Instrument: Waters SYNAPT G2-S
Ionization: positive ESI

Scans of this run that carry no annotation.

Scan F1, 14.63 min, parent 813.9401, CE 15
# VS [over 70%]
129.1040
# S [30 to 70%]
120.0820 / 136.0772 / 694.8970 / 697.5579 / 764.7972 / 764.9335 / 767.2474 / 769.8862 / 773.0913 / 788.1937 / 801.1359 / 804.3919 / 807.7117 / 810.0668 / 810.9193 / 812.0872
# M [10 to 30%]
110.0737 / 169.0609 / 186.1228 / 211.1208 / 602.1631 / 607.9448 / 713.2039 / 714.5641 / 747.6592 / 755.0535 / 758.7092 / 767.1545 / 771.2432 / 777.8646 / 781.3856 / 781.4169 / 785.4420 / 795.3754 / 808.4250

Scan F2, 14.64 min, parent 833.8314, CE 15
# VS [over 70%]
129.1028 / 221.0835 / 266.9986 / 355.0685 / 357.0644
# S [30 to 70%]
136.0786 / 147.0678 / 159.0902 / 207.0292 / 226.1192 / 281.0471 / 281.0559 / 282.0509 / 341.0215 / 356.0699 / 721.1363 / 744.6528 / 776.6312 / 787.9519 / 792.7379 / 793.3801 / 793.3923 / 803.3038 / 806.9233 / 810.1370 / 823.1165 / 824.9081 / 827.1344 / 829.5230
# M [10 to 30%]
129.0645 / 492.9238 / 736.7395 / 758.3508 / 760.4047 / 814.2463 / 831.2100

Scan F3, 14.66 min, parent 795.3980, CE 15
# VS [over 70%]
110.0722
# S [30 to 70%]
120.0821 / 129.1035 / 237.0990 / 711.5763 / 751.6570 / 774.6769 / 776.0627 / 780.9114 / 785.8235 / 789.2216
# M [10 to 30%]
157.1365 / 181.0623 / 187.1450 / 231.0436 / 413.1508 / 556.3138 / 608.9889 / 631.5989 / 633.0953 / 645.4869 / 666.8770 / 681.3594 / 682.6146 / 683.6206 / 685.5458 / 701.9659 / 739.3832 / 769.3967 / 772.8926 / 777.0301 / 779.8821 / 782.9288 / 783.6078 / 786.1697 / 793.7684

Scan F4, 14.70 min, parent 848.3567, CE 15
# VS [over 70%]
129.1030 / 791.2471
# S [30 to 70%]
110.0752 / 111.0760 / 136.0753 / 159.0934 / 347.0986 / 467.1338 / 509.1485 / 527.1689 / 689.2095 / 741.1672 / 764.1246 / 775.3572 / 792.2501 / 799.1669 / 814.4523 / 814.7176 / 815.5430 / 817.2830 / 826.0976 / 826.3184 / 834.0250 / 837.5886 / 837.7275 / 842.5641 / 845.4884 / 846.2537 / 846.4473 / 848.3558
# M [10 to 30%]
735.0100 / 779.6161 / 810.0678 / 823.2733 / 828.7795 / 837.3771

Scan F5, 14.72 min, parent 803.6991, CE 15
# VS [over 70%]
110.0716 / 120.0809 / 136.0768 / 803.7017
# S [30 to 70%]
115.0846 / 129.1049 / 251.1524 / 266.0773 / 272.1544 / 502.2354 / 607.8222 / 638.8176 / 652.2972 / 652.6042 / 692.8410 / 695.3657 / 697.0684 / 710.3777 / 711.7578 / 729.9271 / 732.6241 / 751.3645 / 755.4108 / 767.7329 / 772.0258 / 772.5825 / 776.9426 / 778.8882 / 779.6066 / 781.1339 / 781.4098 / 782.7120 / 788.1073 / 793.1423 / 796.3815 / 799.4075

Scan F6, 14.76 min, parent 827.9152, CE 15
# VS [over 70%]
129.1023 / 144.0658
# S [30 to 70%]
110.0717 / 112.0791 / 120.0817 / 127.0398 / 136.0788 / 145.0500 / 153.1022 / 162.0784 / 163.0609 / 306.1166 / 324.1242 / 411.9951 / 600.0156 / 679.3903 / 719.3904 / 744.7488 / 763.4106 / 766.9331 / 771.0633 / 773.7598 / 780.5955 / 783.0475 / 786.3931 / 789.8207 / 799.9788 / 804.1725 / 808.4296 / 810.2920 / 818.1065 / 818.1267 / 818.5586 / 819.9719 / 823.4301 / 824.8858

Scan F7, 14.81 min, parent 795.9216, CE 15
# VS [over 70%]
129.1039 / 792.8939
# S [30 to 70%]
110.0719 / 115.0857 / 120.0801 / 136.0774 / 445.2943 / 499.8992 / 607.8500 / 622.6081 / 663.3392 / 668.9988 / 675.1031 / 712.3928 / 720.8723 / 721.0203 / 724.0380 / 725.7120 / 742.6122 / 745.0543 / 746.0596 / 750.8557 / 753.0179 / 760.4037 / 761.4749 / 763.2886 / 764.9038 / 769.1429 / 780.1585 / 781.3849 / 785.2969 / 789.6345 / 790.4095 / 793.0524 / 794.4186 / 795.9317

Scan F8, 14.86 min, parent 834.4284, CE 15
# VS [over 70%]
110.0709 / 221.0890 / 355.0712 / 357.0663 / 705.4374
# S [30 to 70%]
127.0522 / 129.1029 / 130.0530 / 147.0646 / 208.0348 / 226.1162 / 266.9996 / 272.8669 / 281.0518 / 283.0478 / 356.0774 / 358.0608 / 552.9736 / 649.6875 / 721.2167 / 722.7931 / 725.7775 / 739.2313 / 746.8287 / 764.9520 / 772.5139 / 791.5865 / 797.5541 / 801.3486 / 806.0669 / 806.4102 / 806.9418 / 823.0384 / 828.4485 / 830.1432 / 831.5144

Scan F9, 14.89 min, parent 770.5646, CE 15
# VS [over 70%]
129.1030 / 198.1554
# S [30 to 70%]
104.1054 / 110.0724 / 129.1067 / 130.8837 / 135.8312 / 136.0770 / 137.0526 / 161.8193 / 226.1191 / 241.8447 / 266.8669 / 271.9430 / 295.8833 / 335.7354 / 411.1562 / 439.6718 / 714.1675 / 746.7827 / 759.6373
# M [10 to 30%]
104.0677 / 120.0823 / 144.0709 / 151.0105 / 166.0502 / 183.8936 / 195.1127 / 217.0712 / 223.9967 / 389.2174 / 428.9855 / 638.9174 / 696.3608 / 745.5110 / 768.4019

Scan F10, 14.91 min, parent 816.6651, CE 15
# VS [over 70%]
120.0813 / 129.1033 / 801.3888
# S [30 to 70%]
110.0719 / 136.0766 / 141.0663 / 201.0901 / 216.1026 / 240.1295 / 248.7812 / 318.1557 / 508.5418 / 542.1459 / 664.8435 / 681.5831 / 682.0231 / 695.0154 / 710.5029 / 712.8885 / 722.8871 / 725.3863 / 737.9044 / 754.3524 / 760.1064 / 763.6768 / 770.9088 / 773.4163 / 778.0833 / 780.3832 / 787.0026 / 792.6238 / 799.0729 / 800.6086 / 812.3940 / 813.3542 / 814.5824

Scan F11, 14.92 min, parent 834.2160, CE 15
# VS [over 70%]
355.0694
# S [30 to 70%]
120.0819 / 221.0855 / 281.0515 / 356.0691 / 357.0693 / 790.9652 / 806.6117 / 822.2794
# M [10 to 30%]
129.1050 / 154.0922 / 207.0349 / 266.9998 / 267.9960 / 341.0146 / 415.0366 / 654.9202 / 659.8596 / 709.4688 / 742.8462 / 755.0712 / 767.7903 / 793.9510 / 799.1708 / 806.7081 / 807.4172 / 817.2758 / 822.9194 / 823.0333 / 826.0280 / 828.5498 / 828.9707 / 832.3238 / 834.2267

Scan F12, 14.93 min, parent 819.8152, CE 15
# VS [over 70%]
120.0820 / 129.1043 / 294.1703 / 623.3409 / 754.1785 / 769.4074 / 790.2919 / 802.9817 / 810.7214
# S [30 to 70%]
136.0756 / 183.1508 / 195.0747 / 656.6891 / 710.6295 / 733.6921 / 761.4116 / 763.4218 / 763.6441 / 765.2263 / 776.3788 / 776.5067 / 778.2551 / 781.0389 / 790.4014 / 791.4345 / 795.4521 / 800.2652 / 802.6173 / 807.9130 / 808.0776 / 810.4120 / 813.6760 / 813.8937 / 814.7084 / 814.9235 / 818.2640

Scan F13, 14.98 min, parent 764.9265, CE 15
# VS [over 70%]
755.1174 / 764.9282
# S [30 to 70%]
129.1039 / 171.1958 / 649.7496 / 708.7294 / 762.9181
# M [10 to 30%]
102.0095 / 114.0035 / 120.0844 / 136.0767 / 142.1812 / 153.1706 / 159.9406 / 203.9009 / 212.0694 / 225.1184 / 240.1328 / 421.6975 / 443.8896 / 478.7257 / 598.3269 / 600.2999 / 612.3902 / 667.7037 / 694.5736 / 710.2073 / 713.4173 / 721.0674 / 727.4899 / 744.1000 / 749.1198 / 754.9033 / 757.8931 / 761.9141 / 762.2411

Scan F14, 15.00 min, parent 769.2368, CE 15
# VS [over 70%]
129.1020
# S [30 to 70%]
110.0725 / 115.0882 / 120.0840 / 128.1103 / 300.0519 / 323.1707 / 445.0740 / 463.7581 / 474.2268 / 518.7796 / 520.8615 / 539.7906 / 632.9627 / 656.8431 / 657.3488 / 659.8264 / 660.2870 / 680.9514 / 694.3597 / 713.8279 / 714.3479 / 732.8667 / 733.0092 / 733.2261 / 739.6289 / 742.4170 / 744.6141 / 748.1809 / 751.7953 / 764.5164 / 765.7137
# M [10 to 30%]
347.1680 / 620.0464 / 623.8607 / 728.0839

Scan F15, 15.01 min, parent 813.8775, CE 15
# VS [over 70%]
129.1042
# S [30 to 70%]
110.0726 / 324.4037 / 531.1389 / 720.2084 / 725.6088 / 754.2513 / 762.6719 / 764.5210 / 803.5825 / 812.1190
# M [10 to 30%]
120.0819 / 136.0747 / 155.0835 / 645.3563 / 731.2303 / 731.5475 / 735.1478 / 741.8097 / 753.9148 / 758.5809 / 759.6530 / 763.2308 / 764.8167 / 766.7957 / 775.7380 / 781.0274 / 792.4065 / 792.4224 / 793.3716 / 800.4099 / 803.8117 / 807.2335 / 809.3677 / 811.3906 / 812.3759

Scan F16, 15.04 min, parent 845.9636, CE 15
# VS [over 70%]
129.1037
# S [30 to 70%]
111.9268 / 119.0932 / 122.9032 / 128.0461 / 129.8716 / 136.0765 / 177.0786 / 250.1429 / 264.9490 / 295.8677 / 309.6671 / 338.9832 / 409.3754 / 441.7836 / 445.1992 / 699.4780 / 742.3785 / 766.2054 / 795.4430 / 806.9040 / 808.8046 / 821.3649 / 826.0040 / 827.6484 / 828.9347 / 833.6400 / 835.6100 / 836.9401 / 838.8731 / 842.3392 / 844.1462 / 844.3623 / 844.4210 / 844.4542 / 845.9597

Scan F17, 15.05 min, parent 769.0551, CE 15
# VS [over 70%]
129.1039
# S [30 to 70%]
141.9311 / 520.9539 / 624.3304 / 666.0669 / 708.8536 / 714.1806 / 714.4939 / 742.5750 / 766.7911
# M [10 to 30%]
120.0829 / 136.0762 / 185.0921 / 300.1194 / 358.1691 / 485.3087 / 680.5479 / 685.3083 / 692.5015 / 692.6582 / 712.1705 / 713.9862 / 714.1558 / 732.9503 / 739.6215 / 739.7265 / 749.4014 / 749.5627 / 749.9744 / 751.3167 / 756.6812 / 757.4050 / 759.3581 / 766.2880 / 766.9193 / 767.4290

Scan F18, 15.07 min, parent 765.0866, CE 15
# VS [over 70%]
110.0729 / 129.1013 / 646.8342 / 699.3530 / 765.0867
# S [30 to 70%]
102.0548 / 129.1063 / 130.0486 / 146.9982 / 169.0975 / 185.0914 / 237.2789 / 343.1347 / 361.2177 / 551.6970 / 580.6750 / 592.3259 / 600.6041 / 608.2998 / 634.3160 / 634.8904 / 638.2954 / 690.0103 / 707.3719 / 713.6100 / 734.8464 / 735.2175 / 744.8672 / 746.4543 / 747.1697 / 754.1041 / 760.4077 / 761.9266 / 762.4169 / 762.5499 / 762.9716

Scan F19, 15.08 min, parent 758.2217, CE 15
# VS [over 70%]
281.0508
# S [30 to 70%]
221.0849 / 341.0174
# M [10 to 30%]
147.0664 / 207.0328 / 282.0527 / 283.0497 / 355.0707 / 503.1042
# W [up to 10%]
120.0837 / 129.1035 / 149.0462 / 149.0617 / 207.0263 / 222.0846 / 265.0224 / 266.9948 / 267.0001 / 326.9625 / 326.9736 / 327.9659 / 342.0114 / 342.0194 / 343.0183 / 356.0704 / 415.0339 / 416.0400 / 429.0815 / 429.0893 / 430.0827 / 430.0926 / 504.1109 / 644.3446 / 701.7763 / 727.7931 / 758.2173

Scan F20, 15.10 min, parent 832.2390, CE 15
# VS [over 70%]
281.0508 / 355.0683
# S [30 to 70%]
147.0663 / 341.0176 / 356.0726
# M [10 to 30%]
120.0645 / 122.9149 / 129.1025 / 207.0326 / 221.0832 / 221.0898 / 222.0872 / 266.9983 / 282.0497 / 282.8129 / 326.9660 / 343.0145 / 357.0637 / 400.9846 / 415.0416 / 662.0906 / 795.7863 / 801.9539 / 824.6554 / 828.7631
# W [up to 10%]
267.0057 / 283.0472 / 325.3399 / 503.1075 / 728.4994 / 785.0687 / 805.4238 / 809.0737 / 809.4293 / 823.2042 / 828.5191

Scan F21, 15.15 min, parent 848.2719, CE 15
# VS [over 70%]
689.2096
# S [30 to 70%]
509.1455 / 671.1984
# M [10 to 30%]
347.0905 / 347.0986 / 509.1556 / 527.1526 / 527.1647 / 791.2332 / 791.2534
# W [up to 10%]
129.1032 / 136.0780 / 203.0512 / 365.1015 / 365.1118 / 467.1359 / 510.1443 / 629.1806 / 629.1932 / 629.2040 / 672.2014 / 690.2226 / 703.3342 / 731.2175 / 731.2344 / 762.8738 / 792.2420 / 805.4169 / 808.0923 / 810.2316 / 819.6777 / 825.1556 / 828.6502 / 833.2597 / 839.2234 / 840.4019

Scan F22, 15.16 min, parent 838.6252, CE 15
# VS [over 70%]
110.0732 / 765.1642 / 768.6808 / 787.4402 / 797.2130 / 798.4299 / 815.4651 / 823.3287 / 830.1481
# S [30 to 70%]
201.1251 / 298.1808 / 439.8082 / 478.9680 / 494.9663 / 497.7929 / 524.3873 / 535.2658 / 597.2482 / 612.3102 / 614.2919 / 626.3327 / 672.8499 / 686.8026 / 713.6997 / 715.7390 / 746.0865 / 766.0458 / 775.6608 / 778.9299 / 780.7236 / 798.4049 / 805.2786 / 811.4390 / 812.9536 / 813.9101 / 822.4018

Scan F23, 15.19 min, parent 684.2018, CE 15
# VS [over 70%]
341.0194
# S [30 to 70%]
207.0336 / 221.0836 / 267.0000 / 355.0701 / 429.0879
# M [10 to 30%]
147.0661 / 208.0334 / 222.0854 / 281.0483 / 281.0549 / 324.9839 / 342.0115 / 342.0200 / 343.0157 / 356.0725 / 400.9814 / 430.0927
# W [up to 10%]
129.1035 / 148.0658 / 149.0451 / 223.0843 / 265.0180 / 268.0013 / 324.9901 / 325.9867 / 326.9642 / 326.9911 / 356.0657 / 357.0658 / 401.9883 / 430.0813 / 431.0824 / 475.0058 / 581.1030 / 684.1924

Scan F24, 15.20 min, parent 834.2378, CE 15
# VS [over 70%]
281.0509
# S [30 to 70%]
147.0668 / 221.0860 / 222.0861 / 267.0012 / 282.0551 / 283.0511 / 355.0661 / 355.0741 / 356.0712 / 357.0686
# M [10 to 30%]
207.0321 / 223.0817 / 266.9945 / 268.0017 / 268.9973 / 281.0586 / 282.0455 / 341.0181 / 343.0194 / 356.0638 / 417.0320 / 430.0917
# W [up to 10%]
208.0336 / 295.1043 / 326.9670 / 342.0208 / 358.0683 / 401.9831 / 415.0448 / 416.0342 / 659.3605 / 711.7742 / 786.6845 / 809.3843 / 834.2334

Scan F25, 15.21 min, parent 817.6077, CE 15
# VS [over 70%]
129.1021
# S [30 to 70%]
238.1345 / 596.3377 / 772.8561 / 779.4921 / 811.2460 / 815.6082
# M [10 to 30%]
428.7714 / 507.1545 / 524.1498 / 644.3353 / 644.3538 / 644.8500 / 703.8796 / 714.8474 / 723.7402 / 733.3754 / 735.8817 / 762.4343 / 778.3965 / 779.2950 / 780.3639 / 790.6693 / 791.1889 / 793.5905 / 793.8735 / 794.2504 / 795.5212 / 797.1255 / 798.2142 / 804.3884 / 805.9641 / 807.2150 / 807.6210 / 810.2903 / 816.0095

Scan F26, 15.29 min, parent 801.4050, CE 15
# VS [over 70%]
794.3672 / 798.1049 / 801.4053
# S [30 to 70%]
184.0707 / 212.1353 / 251.1172 / 454.3110 / 490.5782 / 492.7839 / 520.3721 / 528.8112 / 554.2585 / 578.2964 / 585.5927 / 593.3362 / 597.3164 / 608.8393 / 632.5682 / 659.0135 / 666.6142 / 671.9630 / 684.4198 / 685.8721 / 691.3116 / 692.0013 / 694.3704 / 697.9877 / 734.6906 / 758.3806 / 763.3578 / 767.1284 / 774.3994 / 785.6901 / 789.9370 / 797.1550 / 798.4367

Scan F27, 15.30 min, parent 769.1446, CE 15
# VS [over 70%]
101.0718 / 120.0811 / 128.0724 / 442.2191 / 523.5077 / 555.2814 / 557.6730 / 634.2419 / 658.2153 / 665.0474 / 690.0718 / 716.3646
# S [30 to 70%]
147.0685 / 171.1145 / 178.1010 / 248.0992 / 261.0845 / 283.0201 / 293.1473 / 439.2203 / 569.6799 / 618.6562 / 627.8414 / 653.2466 / 663.6436 / 674.8873 / 677.3843 / 696.3773 / 702.3590 / 703.0029 / 718.1368 / 724.8951 / 734.0356 / 757.3678 / 761.8607 / 767.4257

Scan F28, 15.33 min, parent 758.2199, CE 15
# VS [over 70%]
281.0511
# S [30 to 70%]
341.0179
# M [10 to 30%]
147.0657 / 207.0343 / 221.0862 / 266.9991 / 282.0529 / 283.0484 / 326.9660 / 342.0198 / 355.0665 / 415.0362 / 503.1068
# W [up to 10%]
148.0685 / 149.0459 / 208.0321 / 209.0306 / 221.0813 / 222.0859 / 223.0798 / 265.0179 / 282.0463 / 324.9880 / 327.9673 / 328.9683 / 343.0173 / 355.0747 / 356.0699 / 400.9835 / 416.0314 / 417.0399 / 429.0876 / 430.0889 / 431.0803 / 504.1044 / 758.2154

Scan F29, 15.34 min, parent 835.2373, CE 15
# VS [over 70%]
221.0853 / 281.0516 / 355.0695 / 357.0665
# S [30 to 70%]
266.9993 / 282.0521 / 283.0490 / 356.0716
# M [10 to 30%]
147.0668 / 207.0312 / 222.0868 / 223.0802 / 267.9997 / 268.9976 / 284.0497 / 341.0184 / 342.0174 / 343.0149 / 358.0696 / 417.0385 / 835.2368
# W [up to 10%]
208.0321 / 326.9713 / 327.9610 / 328.9645 / 343.0224 / 359.0623 / 400.9830 / 401.9877 / 402.9825 / 403.9789 / 415.0389 / 416.0332 / 429.0905 / 430.0836 / 431.0853

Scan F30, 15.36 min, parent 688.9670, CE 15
# VS [over 70%]
344.0188 / 581.3273 / 589.1332 / 630.2509 / 685.6740
# S [30 to 70%]
129.1032 / 138.0555 / 149.0622 / 158.0930 / 209.0935 / 219.1459 / 223.0896 / 227.1014 / 247.1087 / 258.1575 / 301.7129 / 319.1224 / 319.2130 / 338.2162 / 342.0178 / 343.0046 / 432.0811 / 432.0949 / 509.1468 / 527.1662 / 532.8992 / 536.7890 / 543.2245 / 548.4524 / 572.1459 / 603.3373 / 617.3393 / 624.0229 / 655.5503 / 659.8484 / 685.6558

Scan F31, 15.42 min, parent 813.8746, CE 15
# VS [over 70%]
129.1042 / 686.3777 / 773.0870 / 773.8653 / 809.6830
# S [30 to 70%]
184.0757 / 266.9996 / 281.0524 / 342.0116 / 373.1867 / 488.2042 / 525.1059 / 529.2479 / 555.9365 / 632.7438 / 637.5210 / 645.1387 / 655.3074 / 663.5708 / 674.1360 / 677.6861 / 686.7508 / 687.1862 / 693.2113 / 696.6930 / 707.6389 / 709.4070 / 739.6814 / 765.9564 / 777.0777 / 780.1939 / 787.0493 / 787.4041 / 787.5988 / 788.6201 / 790.2014

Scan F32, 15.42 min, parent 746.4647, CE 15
# VS [over 70%]
231.0178
# S [30 to 70%]
226.1547 / 539.1066 / 640.3459 / 643.3859 / 658.5660 / 686.9626
# M [10 to 30%]
121.0828 / 126.0572 / 129.1019 / 129.1075 / 286.1912 / 355.1613 / 373.3075 / 378.1837 / 424.2300 / 444.1236 / 496.7490 / 508.0903 / 548.8081 / 549.7532 / 558.7779 / 595.2635 / 634.3433 / 659.4165 / 686.3791 / 694.2482 / 706.3647 / 714.3187 / 720.5909 / 727.8366 / 731.4001 / 732.5057 / 735.7414 / 739.3359 / 742.0415

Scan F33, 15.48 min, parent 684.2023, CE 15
# VS [over 70%]
341.0173
# S [30 to 70%]
207.0334 / 221.0846 / 429.0864
# M [10 to 30%]
147.0665 / 266.9995 / 281.0512 / 324.9855 / 342.0179 / 343.0192 / 355.0692 / 356.0682 / 400.9880 / 429.0959 / 430.0853
# W [up to 10%]
149.0458 / 209.0365 / 222.0820 / 222.0880 / 223.0813 / 225.0417 / 267.9984 / 268.9929 / 281.0584 / 282.0458 / 282.0543 / 343.0118 / 357.0640 / 357.0735 / 359.0310 / 400.9769 / 402.9795 / 430.0937 / 431.0848 / 431.0940 / 684.2052

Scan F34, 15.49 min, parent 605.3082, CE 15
# VS [over 70%]
182.1849 / 605.3109
# S [30 to 70%]
201.2582 / 596.7946 / 597.2954
# M [10 to 30%]
104.1053 / 120.0800 / 133.0879 / 190.0975 / 293.2127 / 327.0800 / 341.3565 / 442.2887 / 451.2485 / 474.2158 / 483.1669 / 492.2297 / 495.2500 / 495.2572 / 495.2707 / 496.2674 / 500.2642 / 548.2937 / 552.2929 / 552.5959 / 559.9459 / 562.2715 / 592.2941 / 596.7845 / 597.7799
# W [up to 10%]
161.1113 / 210.0978 / 227.2031 / 364.2128 / 390.8620 / 451.2979

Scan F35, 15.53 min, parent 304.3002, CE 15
# VS [over 70%]
212.2370
# S [30 to 70%]
301.7783 / 304.2985
# M [10 to 30%]
178.9666 / 212.2430 / 246.1471 / 262.1804 / 276.7198
# W [up to 10%]
102.9038 / 112.1120 / 129.9250 / 134.8863 / 135.0584 / 139.8740 / 150.0963 / 156.0717 / 163.0599 / 168.1256 / 170.0792 / 176.8676 / 214.1216 / 222.9362 / 222.9427 / 226.9444 / 244.1708 / 244.2139 / 245.2434 / 248.9879 / 249.1208 / 250.9669 / 254.7572 / 257.7788 / 262.1735 / 265.0193 / 267.0048 / 272.1591

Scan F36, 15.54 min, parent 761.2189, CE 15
# VS [over 70%]
281.0512 / 282.0540 / 283.0486
# S [30 to 70%]
147.0659 / 221.0838 / 246.1321 / 341.0160 / 343.0136
# M [10 to 30%]
207.0336 / 209.0330 / 222.0819 / 222.0889 / 223.0829 / 267.0002 / 284.0452 / 326.9682 / 328.9631 / 342.0157 / 342.0239 / 343.0262 / 344.0095 / 344.0218 / 357.0671 / 415.0378 / 417.0280 / 431.0835 / 504.1095 / 505.1013
# W [up to 10%]
246.7312 / 284.0529 / 325.9922 / 327.9666 / 355.0735 / 416.0393 / 418.0304 / 761.2098

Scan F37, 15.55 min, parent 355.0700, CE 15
# VS [over 70%]
250.9688 / 266.9976
# M [10 to 30%]
222.9328 / 251.9655 / 251.9728 / 269.0001 / 324.9885 / 326.9688
# W [up to 10%]
109.0987 / 126.1293 / 127.0342 / 127.0552 / 137.0733 / 206.9993 / 208.9985 / 222.9421 / 223.9394 / 225.1495 / 238.0876 / 239.9163 / 252.9644 / 252.9743 / 253.2411 / 254.9301 / 267.0668 / 267.9928 / 268.9795 / 269.9943 / 270.1978 / 270.2069 / 294.9405 / 295.1847 / 310.3106 / 326.9558 / 339.1851 / 341.2746

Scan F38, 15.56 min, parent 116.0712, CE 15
# VS [over 70%]
111.5256
# M [10 to 30%]
112.4141

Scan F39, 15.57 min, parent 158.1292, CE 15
# VS [over 70%]
145.1503 / 149.8606
# S [30 to 70%]
109.4977

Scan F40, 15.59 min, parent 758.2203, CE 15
# VS [over 70%]
281.0513
# S [30 to 70%]
147.0667 / 221.0846 / 341.0180
# M [10 to 30%]
207.0334 / 267.0000 / 282.0512 / 283.0514 / 326.9663 / 342.0180 / 355.0689 / 415.0374 / 429.0903 / 503.1073
# W [up to 10%]
149.0460 / 208.0318 / 222.0849 / 223.0831 / 265.0197 / 299.0636 / 324.9883 / 327.9639 / 328.9669 / 343.0176 / 356.0710 / 357.0667 / 400.9834 / 416.0371 / 417.0423 / 430.0862 / 431.0871 / 475.0022 / 504.1024 / 505.0982 / 505.1129 / 758.2181
